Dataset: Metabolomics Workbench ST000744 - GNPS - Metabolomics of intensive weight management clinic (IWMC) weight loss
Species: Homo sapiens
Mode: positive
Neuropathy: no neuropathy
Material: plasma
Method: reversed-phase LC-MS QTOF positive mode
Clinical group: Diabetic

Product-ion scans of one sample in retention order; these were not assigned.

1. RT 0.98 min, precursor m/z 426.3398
strong (>30%): 426.3416 409.3197
medium (5-30%): 283.1777 390.3376 88.1138 259.2340 390.3558 89.0636 133.0884

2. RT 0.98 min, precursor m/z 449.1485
strong (>30%): 393.0885 431.3482 449.1453 337.0220
medium (5-30%): 389.3467 413.3506 413.3362 403.3572 315.0972 403.3733 260.9936 59.0637 133.0620 385.3489 277.2171 343.2574 431.3145
weak (<5%): 351.1034 119.0872

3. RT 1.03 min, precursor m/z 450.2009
strong (>30%): 433.1786 397.3113 119.0850
medium (5-30%): 450.2061 415.3204 433.3308 432.3604
weak (<5%): 135.0798

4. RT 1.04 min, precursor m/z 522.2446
strong (>30%): 505.2234 522.2510 449.1505
medium (5-30%): 105.0699 393.0868 265.1064 385.1634

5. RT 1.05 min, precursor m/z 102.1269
strong (>30%): 60.0470 102.1275
medium (5-30%): 60.0832

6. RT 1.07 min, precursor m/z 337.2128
strong (>30%): 337.2156 59.0620
medium (5-30%): 133.0649 187.1124
weak (<5%): 279.0938 159.1162

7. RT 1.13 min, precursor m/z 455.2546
strong (>30%): 455.2552 59.0629
weak (<5%): 391.3489 401.3422 419.3426 438.3481 437.3699 119.0859

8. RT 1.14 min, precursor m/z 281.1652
strong (>30%): 151.0275 150.0259 149.0230
medium (5-30%): 281.1649 207.0916 135.0805
weak (<5%): 206.0907 263.2390 245.2309

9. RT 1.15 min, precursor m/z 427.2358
strong (>30%): 427.2405
medium (5-30%): 59.0626 119.0842
weak (<5%): 133.0642 88.1132 410.3149 395.1855 392.2952 410.2949 409.3120 383.1927 209.1543

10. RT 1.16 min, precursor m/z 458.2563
strong (>30%): 441.2270 441.3583 119.0852
medium (5-30%): 377.3403 405.3370 458.2562 423.3456 387.3259 449.8096 263.2369 395.3463 281.2485 59.0633
weak (<5%): 265.2202 161.1323

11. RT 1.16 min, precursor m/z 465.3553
strong (>30%): 405.1684 465.3589 447.3525
medium (5-30%): 429.3332 337.1816 411.3344 448.1749 448.3498
weak (<5%): 401.3471 429.3555 133.0649

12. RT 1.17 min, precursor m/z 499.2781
strong (>30%): 499.2811
medium (5-30%): 59.0627 103.0867
weak (<5%): 435.3372 482.3708 464.3972 482.3932 463.3582 213.1268 482.3556 481.3434 464.3584 439.2893 436.3685 445.3612 101.1043 101.0727 296.2331 102.1233 397.1948

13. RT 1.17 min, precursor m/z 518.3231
strong (>30%): 518.3203
medium (5-30%): 415.2105 119.0857 427.2119 184.0718 469.2634 421.3553 501.2833 438.3768
weak (<5%): 501.3950 135.0795 104.1054 500.3087 500.3888 397.2006 281.1392 471.2630 464.3623 293.1398 133.0637 417.3235 500.3296

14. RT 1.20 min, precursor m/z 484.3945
strong (>30%): 467.3723 484.3935 431.3525 449.3624 403.3598
medium (5-30%): 421.3684 413.3403 88.1123 389.3423 385.3520 281.2457
weak (<5%): 279.2342 343.3214 407.3608

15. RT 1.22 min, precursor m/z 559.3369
strong (>30%): 500.2294
medium (5-30%): 59.0630 499.2448 104.1057 542.2227 88.1118 541.3868 320.1964 162.9560 117.1039 557.5997
weak (<5%): 337.2317 501.2354 499.3024 499.3380 281.1421

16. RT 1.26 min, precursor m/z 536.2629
strong (>30%): 501.3959 519.4053 519.2370 340.2564
medium (5-30%): 277.2197 339.2558 483.3786 393.0800 223.1699 405.3117 465.3784 478.2057 449.1552 405.2951 369.2740 399.1772 105.0715 391.2881 355.2722 447.3523 483.4098
weak (<5%): 341.2469

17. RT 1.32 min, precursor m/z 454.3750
strong (>30%): 454.3763 283.1761 437.3513
medium (5-30%): 418.3655 133.0860 89.0627 177.1128 436.3574 401.2968 287.1660
weak (<5%): 223.1728 437.3272 419.3135 383.3185 419.2863 221.1228 303.1581 413.2747 436.3858 221.1542 287.2645 413.2459

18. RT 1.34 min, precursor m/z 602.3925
strong (>30%): 544.3405
medium (5-30%): 602.3981 184.0736
weak (<5%): 526.3318

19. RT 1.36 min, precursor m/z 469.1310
strong (>30%): 469.1335 415.3578 433.3685
medium (5-30%): 397.3495 349.3487 451.3780 291.2336 405.3806 317.2430 367.3588 434.3351 331.3398
weak (<5%): 81.0736 59.0618 263.1295

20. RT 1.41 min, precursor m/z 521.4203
strong (>30%): 184.0724 503.3317
medium (5-30%): 185.0748 104.1071 503.4017 105.1108 124.9989
weak (<5%): 519.6843 521.4167 338.2785

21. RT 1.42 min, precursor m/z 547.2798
strong (>30%): 547.2828 184.0724
medium (5-30%): 530.3777 185.0756 529.3482 59.0627
weak (<5%): 104.1089 119.0854 292.2411 529.3261 545.6264 383.1366

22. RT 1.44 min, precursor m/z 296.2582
strong (>30%): 149.0230
medium (5-30%): 279.1586 205.0854 296.2587
weak (<5%): 121.0284

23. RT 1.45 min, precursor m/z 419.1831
strong (>30%): 419.1828
medium (5-30%): 318.1984 149.0229 133.0885 326.7108 410.8109 177.1122 326.7008
weak (<5%): 401.2981 415.2511 127.1456 401.3363 89.0583 317.1768 265.1198 59.0631 402.3337 383.3062 378.1334 373.3056 320.1840 301.1596

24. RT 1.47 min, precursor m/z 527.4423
strong (>30%): 527.4412
medium (5-30%): 59.0629
weak (<5%): 510.3914 486.3118 386.2764 219.1752 426.1553 249.0640 492.3817 474.3972 467.2339 301.1352

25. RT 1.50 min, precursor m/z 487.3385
strong (>30%): 470.3912 487.3407 434.3718 416.3610
medium (5-30%): 321.2419 452.3814 406.3781 398.3523
weak (<5%): 245.1534 292.2395 410.3654 368.3539

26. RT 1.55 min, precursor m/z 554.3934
strong (>30%): 496.3405
medium (5-30%): 554.3933 184.0724 478.3300

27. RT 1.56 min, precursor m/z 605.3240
strong (>30%): 605.3165 547.3597
weak (<5%): 59.0622 546.3626 184.0735 529.3508 546.3442

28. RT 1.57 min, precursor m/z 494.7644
strong (>30%): 477.3866 458.3708 435.1714 459.3958 459.3756 436.1682
medium (5-30%): 477.2227 454.1711 440.3638 278.2234 435.2480 459.3407 59.0615 417.3803 375.1814 333.2764 476.3896 104.1122 478.2509 441.3587 478.2092 478.2308

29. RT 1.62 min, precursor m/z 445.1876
strong (>30%): 445.1928
medium (5-30%): 389.1285 223.0518 279.1144 335.1768 333.0720
weak (<5%): 271.2021 241.0656 59.0620 297.1248 215.1393 427.3199 333.0561 147.1148 205.0429 243.1736 257.0316 301.1487

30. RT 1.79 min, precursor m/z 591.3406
strong (>30%): 591.3481
medium (5-30%): 533.3475 555.4473 511.4368
weak (<5%): 573.4466 59.0619 574.4088 184.0746 531.3354 119.0887 494.4118 471.3376 533.3679 556.4175 512.8965 573.4603 537.4129 292.2343 494.4318 277.2289 556.4708 547.4711
